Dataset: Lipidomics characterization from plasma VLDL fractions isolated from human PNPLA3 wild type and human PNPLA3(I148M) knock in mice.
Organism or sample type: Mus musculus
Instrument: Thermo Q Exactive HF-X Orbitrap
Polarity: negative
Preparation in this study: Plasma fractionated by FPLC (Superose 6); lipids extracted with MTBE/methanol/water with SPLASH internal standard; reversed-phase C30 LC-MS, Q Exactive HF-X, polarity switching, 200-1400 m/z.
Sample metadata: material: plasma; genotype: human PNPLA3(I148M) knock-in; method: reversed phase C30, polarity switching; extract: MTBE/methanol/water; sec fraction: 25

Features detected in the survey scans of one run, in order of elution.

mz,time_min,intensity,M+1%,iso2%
249.010,6.78,1.4e5,-,-
508.868,6.78,7.1e4,-,-
371.877,6.78,7.0e4,-,-
582.884,6.78,6.8e4,-,-
229.008,6.79,7.8e4,-,-
224.990,6.81,1.2e5,-,-
250.160,6.81,9.1e4,-,-
248.826,6.84,7.2e4,-,-
249.214,6.85,9.3e4,-,-
346.885,6.85,7.6e4,-,-
619.871,6.85,6.7e4,-,-
249.964,6.87,8.3e4,-,-
212.911,6.90,6.9e4,-,-
636.815,6.93,8.0e4,-,-
245.989,6.93,7.8e4,-,-
201.099,6.94,6.8e4,-,-
815.605,6.96,7.0e4,-,-
589.903,6.96,6.4e4,-,-
372.127,6.97,6.9e4,-,-
596.394,6.99,8.7e4,-,-
262.990,7.02,8.8e4,-,-
243.060,7.03,8.2e4,-,-
600.919,7.03,7.7e4,-,-
244.114,7.03,7.6e4,-,-
236.930,7.04,7.6e4,-,-
247.795,7.04,6.4e4,-,-
212.965,7.06,8.2e4,-,-
838.949,7.06,8.1e4,-,-
359.108,7.06,7.9e4,-,-
372.114,7.06,7.5e4,-,-
396.892,7.07,6.9e4,-,-
605.855,7.10,8.4e4,-,-
263.985,7.12,1.9e5,-,-
514.894,7.12,8.9e4,-,-
362.941,7.12,6.9e4,-,-
249.964,7.13,9.5e4,-,-
548.948,7.16,8.8e4,-,-
249.963,7.16,8.4e4,-,-
626.856,7.16,6.7e4,-,-
384.949,7.16,6.5e4,-,-
607.852,7.16,6.3e4,-,-
737.581,7.18,8.4e4,-,-
533.292,7.19,1.1e5,-,-
248.827,7.19,9.4e4,-,-
581.364,7.21,1.1e5,-,-
299.098,7.21,6.3e4,-,-
530.935,7.21,6.3e4,-,-
762.603,7.22,1.3e5,-,-
736.587,7.22,8.9e4,-,-
747.618,7.25,2.8e5,-,-
362.942,7.25,7.6e4,-,-
294.954,7.27,7.8e4,-,-
726.646,7.28,2.2e5,-,-
249.015,7.28,1.0e5,-,-
600.919,7.28,8.0e4,-,-
248.730,7.30,1.5e5,-,-
587.907,7.30,8.1e4,-,-
619.871,7.30,7.4e4,-,-
471.943,7.30,7.2e4,-,-
245.989,7.30,6.3e4,-,-
844.949,7.31,6.8e4,-,-
504.877,7.32,6.7e4,-,-
346.998,7.34,8.9e4,-,-
763.605,7.35,7.1e4,-,-
532.932,7.35,6.6e4,-,-
472.912,7.37,7.6e4,-,-
590.832,7.37,7.4e4,-,-
793.630,7.38,1.2e5,48,-
508.869,7.38,6.9e4,-,-
508.893,7.40,9.7e4,-,-
727.650,7.40,6.8e4,-,-
249.120,7.41,8.9e4,-,-
212.911,7.43,1.0e5,-,-
248.937,7.44,1.3e5,-,-
571.894,7.44,8.3e4,-,-
670.839,7.47,9.3e4,-,-
655.830,7.49,6.9e4,-,-
224.989,7.50,1.3e5,-,-
294.954,7.50,6.7e4,-,-
534.867,7.50,6.5e4,-,-
519.919,7.52,9.6e4,-,-
626.856,7.52,6.7e4,-,-
353.955,7.52,6.4e4,-,-
249.002,7.55,2.8e5,-,-
735.583,7.55,2.2e5,35,-
743.596,7.56,1.1e5,-,-
532.931,7.56,9.0e4,-,-
763.606,7.58,6.7e4,-,-
230.041,7.58,6.4e4,-,-
248.830,7.61,1.0e5,-,-
242.177,7.61,8.4e4,-,-
494.853,7.61,7.4e4,-,-
666.845,7.62,7.3e4,-,-
384.949,7.62,6.7e4,-,-
236.106,7.62,6.3e4,-,-
479.321,7.65,2.9e5,38,-
467.949,7.65,6.6e4,-,-
794.634,7.65,6.4e4,-,-
376.068,7.67,8.4e4,-,-
715.614,7.67,6.9e4,-,-
747.618,7.68,2.1e5,-,-
251.092,7.68,1.4e5,-,-
688.788,7.73,7.4e4,-,-
267.068,7.73,7.2e4,-,-
644.805,7.73,7.0e4,-,-
249.117,7.76,8.2e4,-,-
256.955,7.77,7.7e4,-,-
212.965,7.79,6.5e4,-,-
736.587,7.81,7.2e4,-,-
582.884,7.81,6.7e4,-,-
212.911,7.84,9.8e4,-,-
353.955,7.84,6.7e4,-,-
249.964,7.87,9.0e4,-,-
668.841,7.90,6.9e4,-,-
212.965,7.95,8.8e4,-,-
253.145,7.95,7.0e4,-,-
301.526,7.95,6.3e4,-,-
249.963,7.96,9.2e4,-,-
736.586,7.98,8.8e4,-,-
343.124,7.98,7.3e4,-,-
244.114,7.99,7.2e4,-,-
838.949,8.01,7.5e4,-,-
249.120,8.01,7.2e4,-,-
224.987,8.02,1.5e5,-,-
372.114,8.02,8.9e4,-,-
224.989,8.04,1.3e5,-,-
210.884,8.08,2.8e5,-,-
212.882,8.08,1.8e5,-,-
285.909,8.08,9.1e4,-,-
346.885,8.08,7.3e4,-,-
248.730,8.11,1.4e5,-,-
248.827,8.11,9.6e4,-,-
249.214,8.11,7.8e4,-,-
249.220,8.11,6.5e4,-,-
472.912,8.12,7.1e4,-,-
634.881,8.14,1.0e5,-,-
208.073,8.14,9.0e4,-,-
466.945,8.14,8.2e4,-,-
727.649,8.14,6.6e4,-,-
239.067,8.15,6.4e4,-,-
280.090,8.17,7.4e4,-,-
346.997,8.18,8.8e4,-,-
736.587,8.18,6.3e4,-,-
248.937,8.21,1.9e5,-,-
493.337,8.21,1.3e5,-,-
244.114,8.21,9.2e4,-,-
508.894,8.21,8.0e4,-,-
231.048,8.21,6.5e4,-,-
367.135,8.23,6.4e4,-,-
233.931,8.26,2.8e5,-,-
236.930,8.26,2.1e5,-,-
325.184,8.26,7.1e4,-,-
243.061,8.27,8.2e4,-,-
362.942,8.30,8.3e4,-,-
249.964,8.30,8.1e4,-,-
573.891,8.30,7.2e4,-,-
534.932,8.32,1.3e5,-,-
500.907,8.32,9.5e4,-,-
249.214,8.32,6.5e4,-,-
773.643,8.32,6.5e4,-,-
522.910,8.33,8.2e4,-,-
668.842,8.33,7.4e4,-,-
584.841,8.33,6.8e4,-,-
844.948,8.33,6.7e4,-,-
472.936,8.35,9.4e4,-,-
514.922,8.35,8.4e4,-,-
372.114,8.35,8.2e4,-,-
492.856,8.35,7.6e4,-,-
794.634,8.35,7.2e4,-,-
384.936,8.36,2.8e5,-,-
383.080,8.36,1.8e5,-,-
542.855,8.36,8.3e4,-,-
343.124,8.36,7.2e4,-,-
688.786,8.36,6.6e4,-,-
506.872,8.36,6.3e4,-,-
576.883,8.37,8.3e4,-,-
666.844,8.37,8.3e4,-,-
396.892,8.37,7.6e4,-,-
247.795,8.37,7.2e4,-,-
588.835,8.37,6.3e4,-,-
452.923,8.39,8.9e4,-,-
267.068,8.39,8.6e4,-,-
621.868,8.39,8.0e4,-,-
587.907,8.39,7.6e4,-,-
486.952,8.39,6.5e4,-,-
472.912,8.39,6.4e4,-,-
602.854,8.40,1.0e5,-,-
248.829,8.40,9.5e4,-,-
554.939,8.40,8.3e4,-,-
670.838,8.40,7.6e4,-,-
838.949,8.40,6.9e4,-,-
212.882,8.42,9.4e4,-,-
548.948,8.42,7.6e4,-,-
239.903,8.42,6.9e4,-,-
262.990,8.43,7.0e4,-,-
250.161,8.45,9.1e4,-,-
212.965,8.45,6.9e4,-,-
688.958,8.45,6.6e4,-,-
456.898,8.48,8.6e4,-,-
636.878,8.49,6.5e4,-,-
237.076,8.51,7.0e4,-,-
224.986,8.54,1.3e5,-,-
838.948,8.55,6.7e4,-,-
376.068,8.55,6.6e4,-,-
514.894,8.57,9.4e4,-,-
357.117,8.57,6.6e4,-,-
249.120,8.58,8.0e4,-,-
248.830,8.60,1.1e5,-,-
249.214,8.60,8.9e4,-,-
262.990,8.60,8.5e4,-,-
253.145,8.61,8.8e4,-,-
540.924,8.64,8.4e4,-,-
256.956,8.64,6.9e4,-,-
201.099,8.67,7.5e4,-,-
500.907,8.67,7.2e4,-,-
762.536,8.68,1.7e5,43,-
658.821,8.68,9.3e4,-,-
249.002,8.70,2.7e5,-,-
372.114,8.70,7.7e4,-,-
299.098,8.71,7.6e4,-,-
285.909,8.73,7.6e4,-,-
267.068,8.73,7.5e4,-,-
362.876,8.73,6.7e4,-,-
301.524,8.73,6.5e4,-,-
773.643,8.74,6.7e4,-,-
208.073,8.77,9.3e4,-,-
376.068,8.77,8.5e4,-,-
602.854,8.79,7.1e4,-,-
224.989,8.82,1.3e5,-,-
262.990,8.82,8.7e4,-,-
248.941,8.85,2.9e5,-,-
456.898,8.85,7.9e4,-,-
343.125,8.86,7.1e4,-,-
249.117,8.88,1.1e5,-,-
668.842,8.89,7.2e4,-,-
212.911,8.94,2.3e5,-,-
230.042,8.94,6.6e4,-,-
484.955,8.96,1.1e5,-,-
458.894,8.96,6.9e4,-,-
514.921,8.96,6.8e4,-,-
762.603,8.98,6.3e4,-,-
472.936,9.01,8.9e4,-,-
212.965,9.01,7.4e4,-,-
838.948,9.02,8.7e4,-,-
210.884,9.04,1.7e5,-,-
250.981,9.04,1.0e5,-,-
346.884,9.04,8.1e4,-,-
610.843,9.08,7.1e4,-,-
248.731,9.10,1.3e5,-,-
242.177,9.10,7.7e4,-,-
500.907,9.10,6.4e4,-,-
331.973,9.13,1.1e5,-,-
294.954,9.13,7.7e4,-,-
642.808,9.13,7.6e4,-,-
249.002,9.17,2.5e5,-,-
247.795,9.17,8.4e4,-,-
602.854,9.19,7.5e4,-,-
243.060,9.20,9.1e4,-,-
250.160,9.22,1.0e5,-,-
500.907,9.22,9.9e4,-,-
838.949,9.22,6.8e4,-,-
237.076,9.23,7.8e4,-,-
236.930,9.24,7.3e4,-,-
384.949,9.24,7.1e4,-,-
472.937,9.24,6.9e4,-,-
224.986,9.26,1.4e5,-,-
640.810,9.30,7.9e4,-,-
616.871,9.30,7.3e4,-,-
210.884,9.32,8.5e4,-,-
424.889,9.32,7.1e4,-,-
582.909,9.33,9.4e4,-,-
688.958,9.35,7.8e4,-,-
249.118,9.36,1.0e5,-,-
838.949,9.36,9.4e4,-,-
343.124,9.36,7.5e4,-,-
353.955,9.38,8.2e4,-,-
359.108,9.39,1.1e5,-,-
466.945,9.39,6.9e4,-,-
378.932,9.39,6.3e4,-,-
376.068,9.41,7.9e4,-,-
642.807,9.41,6.7e4,-,-
362.942,9.44,6.7e4,-,-
330.112,9.47,8.0e4,-,-
245.989,9.48,8.3e4,-,-
357.116,9.50,7.0e4,-,-
248.831,9.51,1.0e5,-,-
248.949,9.54,2.6e5,-,-
301.525,9.56,6.6e4,-,-
534.932,9.57,7.7e4,-,-
424.889,9.59,1.9e5,-,-
236.930,9.59,1.0e5,-,-
250.981,9.59,9.3e4,-,-
249.214,9.65,9.6e4,-,-
610.843,9.65,9.6e4,-,-
249.964,9.65,8.6e4,-,-
346.997,9.65,8.4e4,-,-
212.965,9.66,8.7e4,-,-
267.068,9.66,6.8e4,-,-
514.922,9.68,7.0e4,-,-
466.945,9.68,6.7e4,-,-
248.937,9.69,1.4e5,-,-
230.041,9.69,8.2e4,-,-
248.827,9.71,8.8e4,-,-
582.909,9.72,7.8e4,-,-
652.829,9.72,7.0e4,-,-
446.906,9.77,1.4e5,-,-
616.871,9.80,6.6e4,-,-
224.983,9.81,1.2e5,-,-
500.907,9.81,7.6e4,-,-
262.990,9.82,7.7e4,-,-
367.135,9.82,6.4e4,-,-
576.883,9.84,6.4e4,-,-
353.955,9.85,8.4e4,-,-
249.964,9.85,8.1e4,-,-
362.942,9.85,7.8e4,-,-
325.185,9.87,8.4e4,-,-
642.807,9.87,7.6e4,-,-
237.076,9.87,7.0e4,-,-
248.932,9.88,8.7e4,-,-
458.894,9.91,7.7e4,-,-
242.177,9.93,9.3e4,-,-
248.731,9.94,1.7e5,-,-
249.010,9.94,1.5e5,-,-
249.214,9.96,7.9e4,-,-
367.135,9.96,7.7e4,-,-
369.879,9.96,7.5e4,-,-
248.827,9.99,9.7e4,-,-
384.949,9.99,8.1e4,-,-
236.930,10.00,8.5e4,-,-
330.112,10.05,8.2e4,-,-
610.843,10.05,7.8e4,-,-
253.145,10.05,7.1e4,-,-
452.923,10.06,1.2e5,-,-
247.794,10.08,8.7e4,-,-
756.945,10.09,7.1e4,-,-
294.954,10.09,6.7e4,-,-
376.068,10.09,6.5e4,-,-
658.819,10.11,8.0e4,-,-
514.922,10.11,8.0e4,-,-
688.958,10.11,7.6e4,-,-
248.928,10.13,7.4e4,-,-
472.936,10.15,8.8e4,-,-
236.930,10.15,8.7e4,-,-
369.878,10.15,7.9e4,-,-
735.583,10.15,7.8e4,-,-
237.076,10.15,7.3e4,-,-
372.128,10.16,7.9e4,-,-
325.185,10.16,7.2e4,-,-
311.169,10.19,9.3e4,-,-
267.068,10.19,6.5e4,-,-
230.041,10.21,6.5e4,-,-
357.117,10.22,6.3e4,-,-
702.588,10.24,1.6e5,-,-
769.573,10.24,1.0e5,-,-
249.964,10.27,8.6e4,-,-
250.981,10.27,7.6e4,-,-
396.892,10.27,7.5e4,-,-
719.536,10.28,9.5e4,-,-
610.843,10.31,7.3e4,-,-
280.090,10.31,7.0e4,-,-
224.986,10.33,1.4e5,-,-
540.858,10.34,9.7e4,-,-
248.830,10.34,9.5e4,-,-
301.526,10.34,7.2e4,-,-
756.945,10.37,9.9e4,-,-
287.069,10.39,7.3e4,-,-
353.955,10.39,7.0e4,-,-
219.098,10.39,6.7e4,-,-
249.964,10.40,1.1e5,-,-
247.795,10.40,7.1e4,-,-
824.546,10.41,1.5e5,59,-
317.097,10.43,6.5e4,-,-
237.076,10.44,8.0e4,-,-
443.151,10.44,7.4e4,-,-
514.921,10.44,6.6e4,-,-
249.120,10.46,8.1e4,-,-
552.943,10.46,6.9e4,-,-
472.936,10.47,6.8e4,-,-
554.939,10.49,6.3e4,-,-
764.553,10.50,2.5e5,42,-
346.997,10.52,7.4e4,-,-
250.160,10.53,9.5e4,-,-
367.135,10.53,9.4e4,-,-
310.931,10.55,2.0e5,-,-
357.117,10.55,8.0e4,-,-
369.103,10.55,7.7e4,-,-
610.843,10.55,6.8e4,-,-
848.547,10.56,2.4e5,52,30
898.562,10.56,1.7e5,38,-
343.124,10.56,9.2e4,-,-
249.964,10.56,8.4e4,-,-
838.949,10.56,7.9e4,-,-
642.808,10.56,7.5e4,-,-
357.064,10.58,6.7e4,-,-
353.955,10.59,7.9e4,-,-
638.813,10.59,7.1e4,-,-
658.820,10.59,7.1e4,-,-
267.068,10.64,1.0e5,-,-
652.829,10.66,9.9e4,-,-
325.185,10.66,9.1e4,-,-
